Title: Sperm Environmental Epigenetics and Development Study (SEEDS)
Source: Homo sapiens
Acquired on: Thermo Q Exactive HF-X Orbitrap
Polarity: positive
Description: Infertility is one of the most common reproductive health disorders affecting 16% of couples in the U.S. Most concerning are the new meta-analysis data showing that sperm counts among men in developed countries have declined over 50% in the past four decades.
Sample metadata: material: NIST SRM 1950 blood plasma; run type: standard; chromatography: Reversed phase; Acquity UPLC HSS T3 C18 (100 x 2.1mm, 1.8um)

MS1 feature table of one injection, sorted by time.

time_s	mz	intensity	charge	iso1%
537	158.9517	2.4e5	-	-
537	137.0592	1.7e5	-	-
538	177.9928	4.2e5	-	-
538	169.1212	4.2e5	-	-
538	138.9835	2.2e5	-	-
538	453.8950	2.1e5	-	-
538	111.0442	1.9e5	-	-
538	205.0158	1.8e5	-	-
540	223.1305	5.5e6	1	11
540	213.1097	2.9e6	1	6
540	191.1043	2.8e6	-	-
540	149.0598	2.1e6	-	-
540	163.0606	1.4e6	-	-
540	189.0375	1.1e6	-	-
540	181.0711	8.3e5	-	-
540	105.0336	5.7e5	-	-
540	175.0332	2.3e5	-	-
540	224.0347	2.3e5	-	-
541	190.0863	8.9e6	-	-
541	257.1358	1.3e6	-	-
541	195.0868	1.1e6	-	-
541	160.9533	9.5e5	-	-
541	175.9884	4.7e5	-	-
541	164.9908	3.2e5	-	-
541	163.0754	2.3e5	-	-
541	186.9910	2.2e5	-	-
541	158.0966	2.2e5	-	-
541	170.0964	2.1e5	-	-
541	128.9639	1.9e5	-	-
541	156.0997	1.9e5	-	-
541	231.0475	1.8e5	-	-
541	166.0863	1.8e5	-	-
541	221.0784	1.8e5	-	-
541	186.0762	1.7e5	-	-
543	164.9883	6.4e5	-	-
544	793.5899	4.3e5	-	-
544	193.1313	3.6e5	-	-
544	391.2842	1.8e5	-	-
546	217.1435	4.1e6	-	-
546	203.1278	2.0e6	-	-
546	125.0962	1.7e6	-	-
546	259.0852	1.6e6	-	-
546	157.1224	7.2e5	-	-
546	185.1173	6.3e5	-	-
546	793.7904	5.3e5	-	-
546	171.1016	4.7e5	-	-
546	793.9908	4.5e5	-	-
546	76.0394	2.0e5	-	-
546	173.9850	1.8e5	-	-
549	84.9597	9.5e6	-	-
549	136.9897	8.1e6	-	-
549	91.0391	7.3e6	-	-
549	83.0856	2.2e6	-	-
549	130.9631	1.3e6	-	-
549	88.9685	1.1e6	-	-
549	149.0164	4.8e5	-	-
549	139.0763	4.5e5	-	-
549	130.1228	3.5e5	-	-
549	211.1304	3.0e5	-	-
549	253.1409	2.4e5	-	-
549	182.9507	2.4e5	-	-
549	125.9804	1.9e5	-	-
550	101.0962	1.8e6	-	-
550	166.0616	1.9e5	-	-
552	169.1203	5.1e5	-	-
552	157.0473	2.5e5	-	-
552	111.0206	2.2e5	-	-
553	183.0993	1.6e6	-	-
553	143.1068	1.3e6	-	-
553	153.0911	1.2e6	-	-
553	125.0711	2.3e5	-	-
555	149.0029	9.1e5	-	-
555	819.1679	6.8e5	-	-
555	123.0554	1.8e5	-	-
556	243.0904	9.6e6	1	10
556	259.0626	7.7e6	1	8
556	155.1068	6.7e6	1	9
556	217.0472	5.4e6	-	-
556	173.1173	4.2e6	-	-
556	213.1097	4.1e6	1	8
556	127.1119	2.8e6	-	-
556	258.0549	2.7e6	-	-
556	290.0810	2.4e6	-	-
556	110.1047	2.4e6	-	-
556	217.0812	2.3e6	-	-
556	172.1333	2.1e6	-	-
556	137.0962	2.0e6	-	-
556	310.2012	1.5e6	-	-
556	281.0862	1.4e6	-	-
556	119.0857	1.3e6	-	-
556	211.0642	1.3e6	-	-
556	275.1165	1.2e6	-	-
556	91.0543	1.2e6	-	-
556	249.1074	1.2e6	-	-
556	190.1439	1.2e6	-	-
556	257.0699	1.0e6	-	-
556	289.0958	9.8e5	-	-
556	229.0748	7.5e5	-	-
556	263.0585	7.2e5	-	-
556	111.0806	6.2e5	-	-
556	154.1228	4.8e5	-	-
556	300.0658	4.6e5	-	-
558	192.9795	3.0e6	-	-
558	237.1097	2.7e6	-	-
558	163.0391	2.4e6	-	-
558	209.1149	1.7e6	-	-
558	235.0941	1.5e6	-	-
558	120.9948	9.2e5	-	-
558	177.0888	7.4e5	-	-
558	169.1224	7.2e5	-	-
558	93.0700	5.6e5	-	-
558	213.9591	4.8e5	-	-
558	183.1018	3.9e5	-	-
558	152.9605	2.9e5	-	-
558	94.0414	2.9e5	-	-
558	179.9885	1.9e5	-	-
558	207.9666	1.9e5	-	-
558	83.0492	1.8e5	-	-
559	185.0574	1.7e6	-	-
559	163.0754	1.6e6	-	-
559	143.0339	6.1e5	-	-
559	164.9906	3.0e5	-	-
561	235.1304	1.4e6	-	-
561	133.9589	5.0e5	-	-
561	173.0245	2.1e5	-	-
561	188.9824	1.9e5	-	-
562	84.9597	9.5e6	-	-
562	229.1411	2.5e6	-	-
562	116.9887	4.1e5	-	-
562	152.0702	3.2e5	-	-
562	107.0017	2.2e5	-	-
564	311.1463	3.1e5	-	-
564	141.0904	2.7e5	-	-
566	149.0030	1.0e6	-	-
566	209.0108	6.1e5	-	-
566	72.9372	2.2e5	-	-
567	134.9965	1.1e7	-	-
567	91.0391	7.0e6	-	-
567	162.9893	5.1e6	-	-
567	165.9879	2.4e6	-	-
567	168.0080	1.7e6	-	-
567	195.0178	7.4e5	-	-
567	197.1149	6.4e5	-	-
567	158.0966	2.1e5	-	-
567	308.9359	2.0e5	-	-
567	189.0436	1.9e5	-	-
567	173.0254	1.7e5	-	-
567	216.0080	1.6e5	-	-
569	165.9851	1.7e6	-	-
569	111.0206	2.0e5	-	-
570	175.0332	2.1e5	-	-
570	238.0827	1.9e5	-	-
572	255.2107	4.9e5	-	-
572	169.0859	2.4e5	-	-
573	133.9617	4.5e5	-	-
573	186.0762	1.8e5	-	-
575	151.0040	3.9e5	-	-
575	163.9735	2.1e5	-	-
575	118.0500	1.9e5	-	-
575	179.9886	1.7e5	-	-
577	165.0887	1.7e6	-	-
577	143.1068	9.2e5	-	-
577	147.1200	1.8e5	-	-
578	161.9814	1.9e6	-	-
578	197.0035	5.9e5	-	-
578	198.0072	3.3e5	-	-
578	144.9483	2.3e5	-	-
578	253.1044	2.3e5	-	-
578	224.0670	1.8e5	-	-
580	191.1044	2.9e6	-	-
580	145.0497	1.1e6	-	-
580	183.1381	7.7e5	-	-
580	306.1675	3.0e5	-	-
580	182.9507	2.2e5	-	-
580	203.0162	2.1e5	-	-
580	201.0734	1.7e5	-	-
581	134.9965	1.1e7	-	-
581	91.0391	7.3e6	-	-
581	127.0347	7.1e6	-	-
581	155.1068	2.1e6	-	-
581	237.1097	1.5e6	-	-
581	207.0993	1.5e6	-	-
581	164.9883	9.0e5	-	-
581	119.9796	5.2e5	-	-
581	86.9528	5.2e5	-	-
581	106.9639	4.2e5	-	-
581	262.9161	3.9e5	-	-
581	142.9495	3.4e5	-	-
581	226.9619	2.9e5	-	-
581	103.0390	2.2e5	-	-
581	324.9840	2.1e5	-	-
581	239.0587	2.0e5	-	-
583	233.0785	9.6e6	-	-
583	234.0549	7.2e5	-	-
583	164.9887	5.1e5	-	-
583	87.9607	3.3e5	-	-
583	121.0649	2.7e5	-	-
583	173.9850	2.5e5	-	-
583	293.9346	2.3e5	-	-
583	255.9696	2.1e5	-	-
